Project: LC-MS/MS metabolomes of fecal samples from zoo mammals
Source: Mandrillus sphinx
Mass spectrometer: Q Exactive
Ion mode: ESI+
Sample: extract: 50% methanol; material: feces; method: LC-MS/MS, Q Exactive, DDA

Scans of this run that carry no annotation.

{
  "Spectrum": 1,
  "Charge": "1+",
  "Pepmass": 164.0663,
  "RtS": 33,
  "moz": [82.0137, 100.0242, 105.0216, 105.0332, 107.0006, 117.0211, 118.0349, 123.0318, 123.0402, 133.0163, 133.0343, 134.0357, 135.0318, 136.0350, 146.0301, 153.0423, 154.0453, 158.0477],
  "rel": [8, 46, 12, 5, 3, 3, 17, 6, 4, 4, 3, 2, 100, 7, 3, 36, 3, 2]
}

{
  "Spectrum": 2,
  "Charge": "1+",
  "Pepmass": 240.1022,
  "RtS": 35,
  "moz": [112.8956, 114.8932, 164.9300, 180.9038, 182.9018, 240.1031],
  "rel": [8, 12, 38, 100, 21, 5]
}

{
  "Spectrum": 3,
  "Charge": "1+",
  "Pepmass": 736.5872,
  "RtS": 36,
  "moz": [80.9478, 82.9449, 96.9218, 98.9189, 112.8957, 114.8929, 138.9065, 140.9041, 196.8648, 198.8620, 200.8592, 208.8911, 254.8228, 256.8203, 258.8170, 260.8148, 270.7968, 272.7951, 314.7815, 316.7770, 318.8020, 320.8000],
  "rel": [68, 33, 100, 16, 74, 35, 9, 5, 24, 36, 17, 10, 31, 60, 48, 12, 32, 15, 5, 5, 12, 9]
}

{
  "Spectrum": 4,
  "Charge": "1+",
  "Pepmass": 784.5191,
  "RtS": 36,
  "moz": [80.9478, 82.9448, 96.9218, 98.9191, 112.8957, 114.8931, 138.9065, 140.9039, 196.8648, 198.8620, 200.8589, 254.8236, 256.8203, 258.8177, 260.8156, 302.8290, 304.8261, 314.7783, 316.7757, 372.7370, 374.7346, 376.7315],
  "rel": [79, 41, 19, 9, 48, 28, 6, 8, 26, 45, 19, 36, 100, 63, 11, 10, 6, 20, 19, 11, 17, 7]
}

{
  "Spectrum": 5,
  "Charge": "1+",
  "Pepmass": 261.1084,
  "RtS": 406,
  "moz": [90.9763, 113.0710, 116.0700, 133.1012, 155.0126, 172.9512, 173.0242, 180.0721, 201.0717, 261.1086],
  "rel": [13, 18, 10, 9, 8, 8, 9, 7, 17, 100]
}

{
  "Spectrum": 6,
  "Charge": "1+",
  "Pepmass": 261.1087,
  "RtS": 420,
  "moz": [60.0039, 64.9110, 113.0710, 115.0007, 116.9739, 142.1241, 149.1329, 173.0231, 178.9466, 201.0720, 231.9394, 261.1065],
  "rel": [9, 10, 23, 11, 11, 12, 15, 14, 19, 21, 13, 100]
}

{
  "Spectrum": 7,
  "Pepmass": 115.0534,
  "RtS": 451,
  "moz": [56.0498, 58.0654, 87.0916],
  "rel": [14, 100, 66]
}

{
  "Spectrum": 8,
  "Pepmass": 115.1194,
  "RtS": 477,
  "moz": [56.0498, 58.0654, 87.0916],
  "rel": [12, 100, 66]
}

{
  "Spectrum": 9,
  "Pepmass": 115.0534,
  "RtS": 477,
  "moz": [56.0497, 58.0654, 87.0916],
  "rel": [13, 100, 65]
}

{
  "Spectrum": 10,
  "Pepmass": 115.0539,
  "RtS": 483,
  "moz": [56.0498, 58.0654, 87.0916],
  "rel": [13, 100, 66]
}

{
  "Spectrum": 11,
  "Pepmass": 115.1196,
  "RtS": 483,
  "moz": [56.0498, 58.0654, 87.0916],
  "rel": [13, 100, 64]
}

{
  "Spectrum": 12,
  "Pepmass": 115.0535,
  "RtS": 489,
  "moz": [56.0498, 58.0654, 87.0916],
  "rel": [14, 100, 66]
}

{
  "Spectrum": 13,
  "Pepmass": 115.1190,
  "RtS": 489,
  "moz": [56.0498, 58.0654, 87.0916],
  "rel": [13, 100, 66]
}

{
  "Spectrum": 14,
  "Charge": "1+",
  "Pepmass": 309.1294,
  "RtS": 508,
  "moz": [52.9901, 90.9766, 201.0640, 268.2640, 309.1303],
  "rel": [1, 10, 2, 13, 100]
}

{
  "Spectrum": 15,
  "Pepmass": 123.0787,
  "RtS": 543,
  "moz": [81.0447, 82.0525, 123.0789],
  "rel": [5, 100, 6]
}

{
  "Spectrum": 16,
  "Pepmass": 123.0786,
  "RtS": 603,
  "moz": [81.0447, 82.0525, 123.0787],
  "rel": [5, 100, 5]
}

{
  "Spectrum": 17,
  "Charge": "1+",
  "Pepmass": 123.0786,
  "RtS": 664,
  "moz": [81.0448, 82.0525, 123.0791],
  "rel": [6, 100, 6]
}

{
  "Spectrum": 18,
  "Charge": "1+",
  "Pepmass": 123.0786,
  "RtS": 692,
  "moz": [81.0448, 82.0525, 95.0602, 123.0801],
  "rel": [6, 100, 2, 6]
}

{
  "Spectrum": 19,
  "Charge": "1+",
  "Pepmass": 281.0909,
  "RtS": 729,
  "moz": [84.9596, 102.9701, 189.0544, 199.0387, 217.0493, 235.0597, 240.0651],
  "rel": [17, 3, 3, 44, 100, 9, 13]
}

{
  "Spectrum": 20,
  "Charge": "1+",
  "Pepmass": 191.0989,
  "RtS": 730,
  "moz": [67.9349, 68.9427, 85.9453, 105.9629, 118.9431, 119.9509, 126.9718, 128.0191, 128.9511, 128.9637, 140.9511, 141.9595, 142.9669, 144.9823, 146.9742, 149.9527, 167.9633, 167.9981],
  "rel": [6, 3, 2, 100, 4, 2, 18, 4, 3, 2, 28, 6, 2, 7, 8, 36, 20, 3]
}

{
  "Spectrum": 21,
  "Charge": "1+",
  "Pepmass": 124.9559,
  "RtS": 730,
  "moz": [60.9579, 72.0090, 81.0143, 83.0604, 83.9299, 84.0442, 90.0196, 99.0248, 102.0218, 104.0304],
  "rel": [37, 14, 100, 6, 3, 2, 73, 3, 5, 3]
}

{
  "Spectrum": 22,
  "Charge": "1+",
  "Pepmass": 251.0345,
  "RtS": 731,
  "moz": [113.0709, 115.0864, 137.0686, 145.9899, 168.9173, 169.0267, 170.9853, 173.0008, 185.0209, 186.9282, 187.0379, 191.0121, 200.9955, 203.8815, 204.8817, 204.9280, 210.0328, 222.9379, 226.8966, 227.8981, 227.9439, 228.0204],
  "rel": [100, 3, 3, 3, 3, 4, 4, 18, 3, 14, 7, 9, 12, 10, 3, 8, 7, 3, 7, 8, 4, 4]
}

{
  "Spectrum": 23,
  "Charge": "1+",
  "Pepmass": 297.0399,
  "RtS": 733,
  "moz": [113.0708, 170.0247, 171.0214, 173.0769, 187.0163, 189.0319, 201.0718, 205.0269, 212.0475, 214.9736, 215.0110, 219.0822, 224.0879, 228.0195, 229.0270, 230.0352, 232.9264, 232.9865, 233.0215, 250.9373, 256.0375, 274.0247],
  "rel": [82, 4, 54, 3, 37, 27, 40, 10, 8, 11, 100, 5, 4, 35, 5, 5, 5, 7, 44, 4, 11, 16]
}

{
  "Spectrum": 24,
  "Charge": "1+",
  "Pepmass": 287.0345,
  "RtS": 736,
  "moz": [204.9823, 221.9960, 222.9928, 246.0088],
  "rel": [44, 2, 100, 14]
}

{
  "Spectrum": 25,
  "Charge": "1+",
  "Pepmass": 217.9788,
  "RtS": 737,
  "moz": [81.0004, 113.0708, 125.9536, 128.9509, 131.0015, 133.9278, 134.9536, 135.9262, 149.0120, 151.9381, 152.9388, 152.9644, 153.9368, 167.0226, 171.9471, 172.0281, 176.9528, 176.9716, 177.0069, 177.0614, 195.0178, 195.0719],
  "rel": [5, 3, 4, 3, 15, 5, 8, 58, 42, 8, 6, 14, 100, 8, 8, 5, 19, 7, 28, 6, 9, 31]
}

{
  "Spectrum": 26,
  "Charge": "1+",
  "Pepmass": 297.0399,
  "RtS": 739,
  "moz": [85.0761, 113.0709, 171.0214, 187.0163, 189.0319, 201.0719, 205.0266, 208.8835, 212.0476, 213.8892, 214.9740, 215.0111, 228.0197, 229.0281, 230.0352, 231.8992, 232.8997, 232.9860, 233.0216, 233.8985, 256.0376, 274.0249],
  "rel": [3, 75, 44, 37, 28, 26, 10, 5, 8, 5, 9, 100, 29, 4, 5, 25, 10, 10, 50, 4, 12, 16]
}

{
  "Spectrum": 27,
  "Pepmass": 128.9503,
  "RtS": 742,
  "moz": [77.0010, 84.0147, 85.0068, 86.0063, 88.0756, 93.0203, 94.0121, 95.0115, 97.0154, 108.0228, 109.0222, 111.9683, 122.0193],
  "rel": [4, 3, 58, 100, 6, 2, 14, 18, 6, 4, 5, 51, 3]
}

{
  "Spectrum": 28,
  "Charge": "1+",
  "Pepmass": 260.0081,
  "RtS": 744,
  "moz": [85.0762, 113.0709, 114.0789, 115.9795, 149.0122, 155.9749, 172.9520, 173.0004, 173.0235, 177.0070, 187.0163, 188.0241, 188.9971, 191.0119, 195.0170, 202.0022, 204.1374, 208.0135, 215.0110, 256.9063],
  "rel": [2, 100, 21, 3, 9, 8, 6, 5, 10, 11, 3, 19, 2, 8, 3, 3, 2, 3, 2, 2]
}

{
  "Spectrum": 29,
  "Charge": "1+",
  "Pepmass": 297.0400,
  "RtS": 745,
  "moz": [85.0758, 113.0709, 115.0867, 171.0214, 173.0772, 187.0164, 189.0320, 201.0719, 205.0271, 212.0475, 214.9735, 215.0111, 228.0198, 228.0421, 229.0268, 230.0352, 231.9000, 232.9003, 232.9879, 233.0217, 256.0373, 274.0249],
  "rel": [3, 61, 3, 50, 2, 32, 28, 25, 9, 6, 6, 100, 15, 2, 3, 2, 6, 3, 3, 50, 9, 7]
}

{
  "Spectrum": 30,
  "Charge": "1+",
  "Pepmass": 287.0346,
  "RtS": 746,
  "moz": [204.9825, 222.9929, 246.0089],
  "rel": [46, 100, 12]
}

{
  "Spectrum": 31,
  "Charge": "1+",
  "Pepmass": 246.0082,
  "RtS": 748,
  "moz": [113.0711, 115.0866, 116.9514, 128.9509, 131.9745, 134.9619, 146.9614, 176.9718, 180.9556, 180.9841, 186.0086, 193.0032, 194.9825, 195.0717, 203.9043, 204.0191, 204.9825, 205.0560, 222.0297, 222.9930, 223.0664, 246.0081],
  "rel": [9, 2, 2, 6, 2, 2, 7, 29, 8, 3, 26, 18, 13, 8, 9, 21, 42, 15, 18, 100, 32, 10]
}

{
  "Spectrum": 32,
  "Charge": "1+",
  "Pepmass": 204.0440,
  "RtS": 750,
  "moz": [111.9683, 113.0710, 113.9636, 121.9577, 129.9790, 133.0078, 139.9680, 139.9818, 144.0818, 145.0075, 151.0180, 151.0518, 160.0569, 162.9857, 163.0179, 181.0285, 183.1113, 186.0339, 192.1159, 193.1147, 204.0446],
  "rel": [8, 3, 6, 37, 2, 5, 7, 5, 3, 32, 8, 3, 4, 3, 100, 44, 3, 3, 14, 3, 3]
}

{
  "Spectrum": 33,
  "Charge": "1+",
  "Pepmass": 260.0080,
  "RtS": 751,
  "moz": [85.0760, 113.0709, 114.0789, 115.9793, 149.0124, 155.9747, 170.9855, 172.9522, 173.0236, 177.0065, 187.0163, 188.0243, 191.0121, 202.0036, 208.0146],
  "rel": [3, 100, 21, 5, 7, 5, 3, 5, 6, 12, 6, 17, 3, 2, 4]
}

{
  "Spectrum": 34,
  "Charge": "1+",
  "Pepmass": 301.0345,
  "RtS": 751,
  "moz": [113.0709, 114.0788, 115.9794, 170.9851, 187.0164, 188.0241, 190.0036, 197.8907, 202.0034, 205.0268, 208.0137, 208.8826, 214.0030, 215.0112, 215.9017, 220.0134, 228.0424, 235.8705, 236.8777, 253.8807, 254.8876, 260.0087],
  "rel": [100, 25, 3, 3, 23, 27, 3, 6, 7, 9, 5, 3, 5, 3, 4, 4, 3, 4, 10, 14, 11, 15]
}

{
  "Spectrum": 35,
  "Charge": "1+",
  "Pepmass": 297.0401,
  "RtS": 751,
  "moz": [85.0760, 113.0709, 115.0867, 171.0214, 187.0163, 189.0319, 201.0718, 205.0267, 212.0485, 213.8886, 214.9736, 215.0111, 224.0874, 228.0199, 228.0422, 231.8991, 232.8995, 232.9234, 232.9878, 233.0216, 256.0377, 274.0247],
  "rel": [3, 53, 4, 47, 31, 25, 21, 9, 6, 2, 3, 100, 2, 11, 2, 6, 2, 2, 3, 47, 10, 6]
}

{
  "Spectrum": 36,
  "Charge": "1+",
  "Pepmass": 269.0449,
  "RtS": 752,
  "moz": [113.0709, 115.0865, 173.0006, 183.0119, 187.0163, 205.0269, 208.8832, 228.0193, 228.0428],
  "rel": [23, 3, 2, 5, 100, 30, 2, 3, 9]
}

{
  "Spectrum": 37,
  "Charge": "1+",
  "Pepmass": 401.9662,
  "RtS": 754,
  "moz": [113.0710, 171.0214, 187.0164, 189.0323, 205.0276, 215.0112, 233.0216, 256.0377, 264.8730, 282.8823, 304.9507, 308.8073],
  "rel": [19, 19, 19, 13, 2, 100, 54, 10, 10, 5, 7, 2]
}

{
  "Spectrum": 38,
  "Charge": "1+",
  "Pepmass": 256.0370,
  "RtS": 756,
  "moz": [85.0760, 113.0709, 171.0214, 173.0008, 187.0163, 189.0319, 205.0270, 212.0477, 215.0111, 228.0424, 233.0217, 256.0378],
  "rel": [4, 72, 100, 3, 64, 57, 15, 8, 59, 2, 31, 4]
}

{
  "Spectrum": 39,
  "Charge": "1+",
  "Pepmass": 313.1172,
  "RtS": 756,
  "moz": [84.9597, 113.0708, 192.9108, 199.0389, 210.9210, 217.0495, 220.8843, 220.9053, 225.8855, 230.8902, 235.0595, 235.8710, 238.9151, 240.0655, 248.8770, 248.9002, 250.0116, 263.8651, 266.9113, 267.8963, 271.9162, 290.9128],
  "rel": [23, 7, 9, 46, 4, 100, 2, 15, 13, 5, 10, 11, 8, 8, 4, 38, 5, 8, 16, 5, 4, 2]
}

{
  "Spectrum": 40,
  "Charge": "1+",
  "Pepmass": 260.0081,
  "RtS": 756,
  "moz": [113.0709, 114.0789, 115.9794, 149.0120, 170.9847, 173.0011, 177.0073, 187.0155, 188.0242, 191.0116, 208.0135],
  "rel": [100, 22, 4, 6, 4, 6, 8, 7, 18, 5, 4]
}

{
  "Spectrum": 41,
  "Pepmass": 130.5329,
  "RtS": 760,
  "moz": [77.9985, 86.0061, 87.0038, 96.0090, 99.0132, 110.0198, 111.9681, 113.9634],
  "rel": [7, 3, 100, 9, 3, 3, 2, 60]
}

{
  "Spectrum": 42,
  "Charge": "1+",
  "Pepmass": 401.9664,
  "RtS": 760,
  "moz": [113.0709, 171.0214, 187.0162, 189.0318, 205.0265, 212.0489, 215.0111, 233.0216, 256.0379, 264.8723, 282.8835, 304.9518, 308.8065, 336.8026],
  "rel": [19, 21, 14, 14, 4, 3, 100, 58, 11, 10, 5, 4, 3, 2]
}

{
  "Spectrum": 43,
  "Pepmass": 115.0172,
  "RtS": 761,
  "moz": [56.0498, 58.0654, 87.0916],
  "rel": [13, 100, 63]
}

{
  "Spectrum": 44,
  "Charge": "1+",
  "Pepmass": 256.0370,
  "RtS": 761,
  "moz": [85.0759, 113.0709, 171.0214, 173.0007, 187.0163, 189.0319, 205.0268, 212.0480, 215.0111, 233.0217, 256.0374],
  "rel": [3, 60, 100, 3, 53, 50, 13, 5, 56, 27, 2]
}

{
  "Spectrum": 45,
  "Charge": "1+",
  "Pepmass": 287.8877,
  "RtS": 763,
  "moz": [113.0707, 204.9824, 205.9845, 222.9929, 223.9182, 223.9953, 226.8941, 246.0088],
  "rel": [3, 46, 5, 100, 2, 13, 3, 9]
}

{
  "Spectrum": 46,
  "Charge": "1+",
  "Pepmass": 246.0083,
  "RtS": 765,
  "moz": [90.9476, 113.0707, 128.9506, 132.9821, 146.9614, 166.9875, 176.9718, 180.8879, 180.9554, 186.0084, 193.0032, 194.9822, 203.9040, 204.0189, 204.9053, 204.9825, 205.0213, 222.0295, 222.9332, 222.9929, 223.0662, 246.0089],
  "rel": [3, 9, 6, 3, 7, 3, 37, 5, 3, 23, 14, 12, 27, 17, 3, 38, 3, 17, 5, 100, 10, 10]
}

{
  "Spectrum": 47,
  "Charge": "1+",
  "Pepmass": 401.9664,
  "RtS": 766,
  "moz": [113.0708, 171.0213, 187.0162, 189.0320, 205.0268, 212.0485, 215.0111, 233.0216, 256.0374, 264.8724, 282.8832, 304.9506, 308.8072],
  "rel": [17, 21, 14, 12, 5, 3, 100, 53, 9, 8, 6, 3, 4]
}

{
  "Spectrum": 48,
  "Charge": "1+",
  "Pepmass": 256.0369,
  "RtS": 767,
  "moz": [85.0760, 113.0709, 171.0214, 173.0004, 187.0163, 189.0319, 205.0270, 212.0479, 215.0111, 233.0216, 256.0377],
  "rel": [4, 59, 100, 4, 54, 50, 12, 6, 54, 28, 2]
}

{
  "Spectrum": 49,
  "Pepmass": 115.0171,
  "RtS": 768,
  "moz": [56.0498, 58.0654, 71.0291, 87.0916],
  "rel": [13, 100, 3, 65]
}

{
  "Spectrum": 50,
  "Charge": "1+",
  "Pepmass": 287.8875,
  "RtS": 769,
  "moz": [113.0711, 204.9824, 205.9852, 222.8977, 222.9929, 223.9191, 223.9950, 226.8927, 246.0089],
  "rel": [4, 44, 5, 3, 100, 3, 10, 3, 11]
}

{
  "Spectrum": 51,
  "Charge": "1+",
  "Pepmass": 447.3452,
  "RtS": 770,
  "moz": [113.0708, 181.9571, 225.8858, 253.8814, 272.9583, 279.8950, 289.9274, 299.9096, 304.9516, 307.9378, 308.8079, 315.9448, 321.9540, 322.9593, 347.9705, 349.9496, 350.8177, 364.8338, 378.8491, 380.1916, 382.8432, 384.8553],
  "rel": [9, 2, 2, 5, 2, 5, 3, 3, 54, 20, 3, 8, 100, 18, 9, 18, 17, 4, 3, 3, 11, 2]
}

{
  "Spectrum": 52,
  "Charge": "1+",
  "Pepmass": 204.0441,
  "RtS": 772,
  "moz": [111.9684, 113.9637, 121.9576, 129.9794, 131.9741, 133.0076, 139.9681, 139.9820, 145.0075, 151.0181, 151.0515, 160.0570, 162.0308, 163.0179, 181.0286, 186.0344, 192.1163, 204.0447],
  "rel": [8, 6, 24, 2, 3, 5, 4, 27, 36, 9, 2, 3, 2, 100, 44, 4, 2, 3]
}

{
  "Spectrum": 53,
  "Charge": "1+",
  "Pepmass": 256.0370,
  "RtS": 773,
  "moz": [85.0760, 113.0709, 171.0214, 173.0004, 187.0163, 189.0319, 205.0269, 212.0481, 215.0111, 233.0217, 256.0370],
  "rel": [5, 66, 100, 4, 57, 56, 14, 6, 54, 27, 2]
}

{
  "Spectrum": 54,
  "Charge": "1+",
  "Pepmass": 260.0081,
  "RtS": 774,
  "moz": [113.0709, 114.0787, 115.9797, 131.0015, 149.0119, 155.9746, 170.9854, 172.9529, 173.0011, 177.0071, 187.0157, 188.0242, 191.0119, 202.0038, 205.0258, 208.0141, 236.9015],
  "rel": [100, 25, 4, 2, 11, 7, 5, 7, 5, 14, 9, 21, 7, 4, 2, 4, 3]
}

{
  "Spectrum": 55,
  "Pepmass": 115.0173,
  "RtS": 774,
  "moz": [56.0498, 58.0654, 71.0291, 87.0916],
  "rel": [13, 100, 3, 69]
}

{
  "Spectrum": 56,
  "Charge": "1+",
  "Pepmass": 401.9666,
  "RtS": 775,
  "moz": [113.0709, 171.0215, 187.0162, 189.0325, 205.0251, 215.0112, 233.0218, 256.0377, 264.8721, 282.8830, 304.9515, 308.8082],
  "rel": [20, 21, 16, 15, 2, 100, 55, 10, 6, 3, 7, 5]
}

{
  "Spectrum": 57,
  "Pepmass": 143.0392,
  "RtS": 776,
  "moz": [56.9651, 60.9578, 60.9866, 70.0125, 78.9970, 79.0178, 88.0230, 97.0075, 97.0283, 102.0129, 118.9674, 120.0235, 143.0399],
  "rel": [9, 2, 2, 10, 5, 85, 75, 10, 5, 7, 6, 100, 4]
}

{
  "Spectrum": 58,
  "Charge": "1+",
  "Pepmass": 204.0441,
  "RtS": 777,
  "moz": [111.9683, 113.9636, 121.9577, 133.0078, 139.9820, 145.0075, 151.0181, 162.0303, 163.0179, 181.0286, 186.0339, 204.0447],
  "rel": [3, 4, 18, 4, 31, 32, 8, 2, 100, 49, 3, 3]
}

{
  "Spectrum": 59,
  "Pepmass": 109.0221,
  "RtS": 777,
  "moz": [77.9989, 86.0064, 87.0040, 95.0116, 96.0092],
  "rel": [6, 84, 100, 12, 34]
}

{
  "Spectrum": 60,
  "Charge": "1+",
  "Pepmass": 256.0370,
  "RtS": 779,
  "moz": [85.0759, 113.0709, 171.0214, 173.0007, 187.0163, 189.0320, 191.0106, 205.0268, 212.0477, 215.0111, 233.0216, 256.0363],
  "rel": [5, 80, 100, 3, 63, 59, 2, 19, 8, 64, 32, 4]
}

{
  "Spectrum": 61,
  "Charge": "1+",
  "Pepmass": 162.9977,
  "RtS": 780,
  "moz": [80.9313, 80.9450, 97.0076, 98.9558, 105.0334, 116.9661, 121.0945, 121.9577, 133.0073, 137.0386, 138.9859, 139.1053, 139.9820, 140.0296, 145.0074, 151.0180],
  "rel": [4, 8, 4, 3, 35, 16, 6, 68, 4, 3, 5, 3, 100, 10, 13, 7]
}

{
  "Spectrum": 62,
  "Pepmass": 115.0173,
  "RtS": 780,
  "moz": [56.0498, 58.0654, 71.0291, 87.0916],
  "rel": [12, 100, 3, 64]
}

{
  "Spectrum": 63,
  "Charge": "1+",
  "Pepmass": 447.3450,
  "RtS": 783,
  "moz": [56.9141, 282.3365, 289.9270, 304.9518, 305.9556, 307.9363, 315.9438, 321.9543, 322.9576, 347.9704, 349.9489, 350.8168, 382.8463, 396.2673],
  "rel": [5, 7, 7, 63, 9, 10, 8, 100, 12, 8, 26, 35, 9, 7]
}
